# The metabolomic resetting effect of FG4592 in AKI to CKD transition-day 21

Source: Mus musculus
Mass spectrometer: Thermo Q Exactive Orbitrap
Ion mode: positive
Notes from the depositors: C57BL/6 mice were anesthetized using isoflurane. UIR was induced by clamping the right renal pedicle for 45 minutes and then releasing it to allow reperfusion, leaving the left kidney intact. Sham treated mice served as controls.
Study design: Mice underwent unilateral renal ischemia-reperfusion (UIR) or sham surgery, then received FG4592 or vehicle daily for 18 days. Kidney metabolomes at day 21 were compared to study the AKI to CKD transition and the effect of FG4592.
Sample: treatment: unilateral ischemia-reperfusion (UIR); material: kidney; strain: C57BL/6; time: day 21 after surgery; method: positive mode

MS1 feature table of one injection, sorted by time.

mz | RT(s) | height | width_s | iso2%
202.1 | 96 | 6.7e5 | 7 | -
306.1 | 96 | 6.6e5 | 4 | -
173.1 | 96 | 6.3e5 | 9 | -
203.1 | 96 | 5.1e5 | 7 | -
155.0 | 96 | 4.0e5 | 8 | -
137.1 | 96 | 3.9e5 | 8 | -
245.1 | 96 | 3.8e5 | 5 | -
291.2 | 96 | 3.3e5 | 12 | -
276.1 | 98 | 2.9e6 | 5 | -
302.1 | 98 | 2.3e6 | 5 | -
394.2 | 98 | 2.2e6 | 7 | -
233.2 | 98 | 1.6e6 | 5 | -
147.1 | 98 | 1.5e6 | 7 | -
199.1 | 98 | 1.3e6 | 5 | -
155.1 | 98 | 1.3e6 | 4 | -
176.1 | 98 | 9.0e5 | 12 | -
157.1 | 98 | 6.0e5 | 8 | -
275.2 | 98 | 5.1e5 | 8 | -
433.1 | 98 | 5.1e5 | 7 | -
546.2 | 98 | 4.4e5 | 7 | -
125.1 | 98 | 4.1e5 | 13 | -
389.1 | 98 | 2.2e5 | 5 | -
428.2 | 99 | 3.5e6 | 4 | -
186.1 | 99 | 3.0e6 | 7 | -
222.1 | 99 | 2.7e6 | 8 | -
307.2 | 99 | 1.9e6 | 5 | -
236.2 | 99 | 1.2e6 | 5 | -
337.2 | 99 | 1.2e6 | 5 | -
244.1 | 99 | 9.0e5 | 5 | -
168.1 | 99 | 8.8e5 | 9 | -
266.2 | 99 | 8.6e5 | 5 | -
142.1 | 99 | 7.5e5 | 11 | -
161.1 | 99 | 7.3e5 | 12 | -
214.1 | 99 | 7.0e5 | 4 | -
153.0 | 99 | 6.6e5 | 18 | -
98.1 | 99 | 6.4e5 | 19 | -
260.1 | 99 | 6.3e5 | 7 | -
217.1 | 99 | 4.8e5 | 4 | -
205.1 | 99 | 4.5e5 | 9 | -
129.1 | 99 | 2.7e5 | 19 | -
190.1 | 100 | 2.7e6 | 8 | -
152.1 | 100 | 2.5e6 | 5 | -
186.1 | 100 | 2.4e6 | 5 | -
190.1 | 100 | 2.1e6 | 8 | -
367.1 | 100 | 8.6e5 | 4 | -
156.1 | 100 | 6.6e5 | 19 | -
107.1 | 100 | 6.5e5 | 19 | -
218.1 | 100 | 6.1e5 | 9 | -
384.1 | 100 | 5.8e5 | 5 | -
244.1 | 100 | 5.5e5 | 7 | -
178.1 | 100 | 4.5e5 | 5 | -
115.1 | 100 | 3.1e5 | 18 | -
277.2 | 102 | 3.1e6 | 8 | -
126.0 | 102 | 3.0e6 | 30 | -
120.1 | 102 | 2.6e6 | 8 | -
365.2 | 102 | 2.5e6 | 5 | -
90.1 | 102 | 2.4e6 | 25 | -
263.1 | 102 | 1.6e6 | 12 | -
184.1 | 102 | 1.5e6 | 10 | -
126.1 | 102 | 1.0e6 | 4 | -
159.1 | 102 | 9.6e5 | 8 | -
172.1 | 102 | 8.3e5 | 8 | -
219.1 | 102 | 7.8e5 | 5 | -
112.1 | 102 | 7.1e5 | 10 | -
204.1 | 102 | 7.0e5 | 8 | -
169.1 | 102 | 5.0e5 | 5 | -
317.1 | 102 | 4.8e5 | 11 | -
140.1 | 102 | 4.0e5 | 4 | -
97.0 | 102 | 2.6e5 | 21 | -
287.1 | 102 | 2.5e5 | 26 | -
242.1 | 102 | 2.3e5 | 5 | -
128.1 | 103 | 2.8e6 | 13 | -
137.0 | 103 | 2.4e6 | 5 | -
246.1 | 103 | 2.3e6 | 12 | -
205.1 | 103 | 2.0e6 | 16 | -
324.1 | 103 | 1.3e6 | 5 | -
139.1 | 103 | 1.2e6 | 5 | -
276.2 | 103 | 1.1e6 | 8 | -
171.1 | 103 | 1.1e6 | 7 | -
219.1 | 103 | 1.0e6 | 7 | -
306.0 | 103 | 8.7e5 | 4 | -
431.0 | 103 | 8.5e5 | 6 | -
391.3 | 103 | 7.2e5 | 15 | -
261.1 | 103 | 6.7e5 | 5 | -
111.1 | 103 | 5.6e5 | 23 | -
245.2 | 103 | 5.4e5 | 5 | -
305.1 | 103 | 4.3e5 | 15 | -
234.1 | 103 | 4.1e5 | 6 | -
335.1 | 103 | 3.5e5 | 5 | -
105.1 | 103 | 2.8e5 | 11 | -
268.1 | 103 | 2.6e5 | 4 | -
116.1 | 104 | 4.1e6 | 6 | -
127.0 | 104 | 3.4e6 | 16 | -
141.1 | 104 | 3.4e6 | 8 | -
198.1 | 104 | 3.1e6 | 4 | 7
229.1 | 104 | 2.6e6 | 4 | -
114.1 | 104 | 2.3e6 | 14 | -
174.1 | 104 | 2.0e6 | 12 | -
171.1 | 104 | 1.7e6 | 10 | -
457.2 | 104 | 1.1e6 | 8 | -
